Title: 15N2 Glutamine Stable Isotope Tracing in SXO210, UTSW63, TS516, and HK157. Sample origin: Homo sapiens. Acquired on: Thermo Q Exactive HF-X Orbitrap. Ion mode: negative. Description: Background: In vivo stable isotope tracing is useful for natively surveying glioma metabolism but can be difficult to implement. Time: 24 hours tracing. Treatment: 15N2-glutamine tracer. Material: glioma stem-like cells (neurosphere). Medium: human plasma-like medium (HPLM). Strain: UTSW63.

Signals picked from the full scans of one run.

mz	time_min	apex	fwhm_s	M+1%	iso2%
173.515	1.72	8.1e4	58	-	-
176.994	1.72	7.9e4	36	-	-
186.007	1.72	7.4e4	53	-	-
178.016	1.72	7.2e4	65	-	-
73.041	1.72	6.6e4	23	-	-
152.939	1.72	5.8e4	20	-	-
349.022	1.72	5.6e4	31	-	-
84.009	1.72	5.5e4	13	-	-
150.988	1.72	5.2e4	29	-	-
193.015	1.72	5.2e4	24	-	-
159.102	1.72	5.0e4	6	-	-
141.048	1.72	3.9e4	14	-	-
116.928	1.74	2.3e5	43	-	-
148.015	1.74	1.7e5	117	-	-
157.999	1.74	1.5e5	66	-	-
120.020	1.74	7.5e4	68	-	-
157.050	1.74	7.1e4	53	-	-
355.073	1.74	6.7e4	6	-	-
236.021	1.74	5.9e4	44	-	-
452.278	1.74	5.7e4	16	-	-
140.986	1.74	4.9e4	33	-	-
154.087	1.74	4.2e4	8	-	-
289.101	1.76	6.1e5	11	17	-
125.001	1.76	5.4e5	10	-	-
165.013	1.76	2.1e5	185	-	-
213.005	1.76	1.1e5	137	-	-
252.016	1.76	1.1e5	62	-	-
299.026	1.76	1.0e5	31	-	-
463.264	1.76	8.0e4	10	-	-
139.975	1.76	7.1e4	79	-	-
464.314	1.76	6.6e4	33	-	-
184.964	1.76	6.0e4	50	-	-
136.969	1.76	5.6e4	28	-	-
78.967	1.76	4.1e4	18	-	-
163.076	1.78	3.6e5	9	-	-
195.079	1.78	3.4e5	7	-	-
211.965	1.78	2.3e5	14	-	-
167.993	1.78	2.0e5	181	-	-
165.979	1.78	1.7e5	9	-	-
367.052	1.78	1.6e5	175	-	-
